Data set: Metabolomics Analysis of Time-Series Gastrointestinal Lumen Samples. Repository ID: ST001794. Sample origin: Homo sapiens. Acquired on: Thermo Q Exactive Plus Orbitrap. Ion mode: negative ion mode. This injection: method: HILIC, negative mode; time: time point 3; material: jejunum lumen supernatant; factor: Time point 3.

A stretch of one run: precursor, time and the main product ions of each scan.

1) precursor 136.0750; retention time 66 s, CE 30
[136.075, 67]
[121.052, 100]
[106.039, 9]
[102.024, 10]
[67.072, 10]
[54.927, 10]

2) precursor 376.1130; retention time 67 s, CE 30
[360.738, 2]
[313.119, 4]
[94.997, 2]
[61.987, 100]

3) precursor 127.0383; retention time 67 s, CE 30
[71.048, 100]
[69.907, 26]
[67.487, 28]
[65.474, 28]

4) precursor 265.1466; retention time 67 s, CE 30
[265.147, 100]
[96.958, 44]

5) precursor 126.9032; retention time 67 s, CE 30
[126.903, 100]
[126.882, 1]

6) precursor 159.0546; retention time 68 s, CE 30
[159.055, 100]
[151.912, 1]
[132.919, 9]
[132.044, 7]
[118.028, 1]
[116.901, 1]
[116.048, 1]
[100.924, 18]
[99.924, 7]
[90.033, 2]
[65.997, 2]
[57.974, 7]

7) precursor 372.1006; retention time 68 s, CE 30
[150.134, 4]
[135.076, 3]
[69.044, 4]
[57.974, 100]

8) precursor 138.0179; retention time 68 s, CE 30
[138.018, 100]
[108.020, 39]
[107.262, 4]
[92.167, 4]
[91.367, 4]
[76.432, 4]
[76.180, 4]
[68.521, 4]
[62.699, 4]

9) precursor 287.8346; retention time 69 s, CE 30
[229.859, 100]
[165.915, 4]
[57.974, 8]

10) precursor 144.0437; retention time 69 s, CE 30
[144.044, 100]
[134.765, 1]
[115.919, 2]
[50.534, 1]

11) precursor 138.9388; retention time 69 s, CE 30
[119.239, 29]
[62.306, 30]
[58.725, 25]
[57.974, 100]

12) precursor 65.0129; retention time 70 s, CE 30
[65.013, 100]
[62.624, 1]
[58.065, 1]

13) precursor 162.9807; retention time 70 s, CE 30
[118.991, 100]
[79.956, 5]
[62.463, 2]
[50.808, 2]

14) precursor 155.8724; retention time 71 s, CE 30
[155.873, 100]
[57.974, 96]

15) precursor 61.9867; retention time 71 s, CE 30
[61.987, 100]

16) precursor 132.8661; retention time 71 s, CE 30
[132.866, 100]
[104.086, 2]
[84.905, 2]
[80.055, 2]
[55.939, 2]

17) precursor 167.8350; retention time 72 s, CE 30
[167.835, 20]
[132.866, 100]

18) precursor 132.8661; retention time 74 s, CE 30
[132.866, 100]
[120.808, 1]
[70.022, 1]
[63.523, 2]
[50.492, 1]

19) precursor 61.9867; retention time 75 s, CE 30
[61.987, 100]

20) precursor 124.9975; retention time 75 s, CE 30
[124.997, 100]
[79.716, 6]
[76.154, 6]
[60.483, 5]
[57.322, 6]

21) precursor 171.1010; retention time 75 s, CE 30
[171.101, 100]
[136.861, 17]
[134.864, 21]
[127.111, 5]
[73.018, 1]
[64.054, 1]

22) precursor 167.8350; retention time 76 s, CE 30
[167.835, 19]
[132.866, 100]

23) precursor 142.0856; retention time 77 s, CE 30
[77.534, 87]
[59.715, 100]
[50.363, 93]

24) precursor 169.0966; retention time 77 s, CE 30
[142.085, 24]
[134.864, 100]
[132.866, 37]
[87.976, 2]

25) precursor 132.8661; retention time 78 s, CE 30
[132.866, 100]
[95.335, 2]
[64.163, 1]
[60.266, 2]
[57.050, 1]
[54.839, 2]

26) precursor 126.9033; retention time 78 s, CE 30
[126.932, 1]
[126.903, 100]
[126.881, 1]

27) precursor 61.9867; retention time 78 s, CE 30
[61.987, 100]

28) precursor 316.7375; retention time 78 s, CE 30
[316.737, 100]
[126.903, 6]
[79.182, 1]

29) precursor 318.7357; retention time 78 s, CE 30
[318.736, 100]
[126.903, 8]

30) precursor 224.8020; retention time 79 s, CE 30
[224.803, 91]
[127.067, 13]
[97.930, 100]

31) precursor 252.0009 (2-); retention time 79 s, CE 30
[488.143, 3]
[252.001, 61]
[216.979, 48]
[212.525, 10]
[212.022, 77]
[202.963, 3]
[175.381, 3]
[172.045, 3]
[138.139, 3]
[137.023, 12]
[130.250, 2]
[126.983, 3]
[124.015, 25]
[123.007, 14]
[112.322, 2]
[109.989, 3]
[80.963, 4]
[79.956, 100]
[73.490, 3]
[66.672, 3]
[62.612, 2]
[62.016, 2]
[54.392, 2]
[50.475, 2]

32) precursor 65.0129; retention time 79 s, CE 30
[65.013, 100]
[57.325, 1]
[51.650, 1]

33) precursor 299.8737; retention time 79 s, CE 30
[254.816, 6]
[126.903, 100]

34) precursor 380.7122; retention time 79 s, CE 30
[380.712, 17]
[126.903, 100]

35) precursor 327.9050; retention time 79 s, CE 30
[126.903, 100]

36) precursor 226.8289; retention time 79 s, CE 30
[226.829, 100]
[99.924, 36]

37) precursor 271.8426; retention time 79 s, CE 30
[271.843, 9]
[254.816, 10]
[126.903, 100]

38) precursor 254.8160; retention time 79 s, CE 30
[254.816, 13]
[126.903, 100]

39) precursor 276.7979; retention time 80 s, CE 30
[276.798, 100]
[198.844, 3]
[126.903, 78]

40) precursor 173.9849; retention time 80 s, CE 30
[173.985, 59]
[94.028, 100]

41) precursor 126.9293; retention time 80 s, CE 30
[126.933, 1]
[126.903, 100]
[126.880, 1]

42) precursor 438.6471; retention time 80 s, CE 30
[419.046, 12]
[317.332, 11]
[311.744, 100]
[245.095, 12]
[197.235, 55]

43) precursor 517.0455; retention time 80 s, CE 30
[126.903, 100]

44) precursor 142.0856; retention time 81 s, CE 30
[102.664, 84]
[60.844, 100]
[54.960, 88]

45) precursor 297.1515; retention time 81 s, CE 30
[297.151, 100]
[183.010, 7]

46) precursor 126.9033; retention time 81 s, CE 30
[126.903, 100]
[82.994, 1]

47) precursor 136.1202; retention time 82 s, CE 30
[120.907, 87]
[95.923, 100]
[65.134, 86]

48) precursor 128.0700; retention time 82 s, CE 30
[97.176, 100]
[87.589, 70]
[62.622, 79]
[62.362, 85]
[52.479, 99]

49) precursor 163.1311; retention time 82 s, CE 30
[136.121, 100]
[118.922, 17]
[75.893, 9]

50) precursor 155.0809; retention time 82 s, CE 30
[142.413, 27]
[128.070, 100]
[109.385, 23]
[75.208, 24]

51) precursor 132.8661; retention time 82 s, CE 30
[132.866, 100]
[66.945, 2]
[53.051, 3]
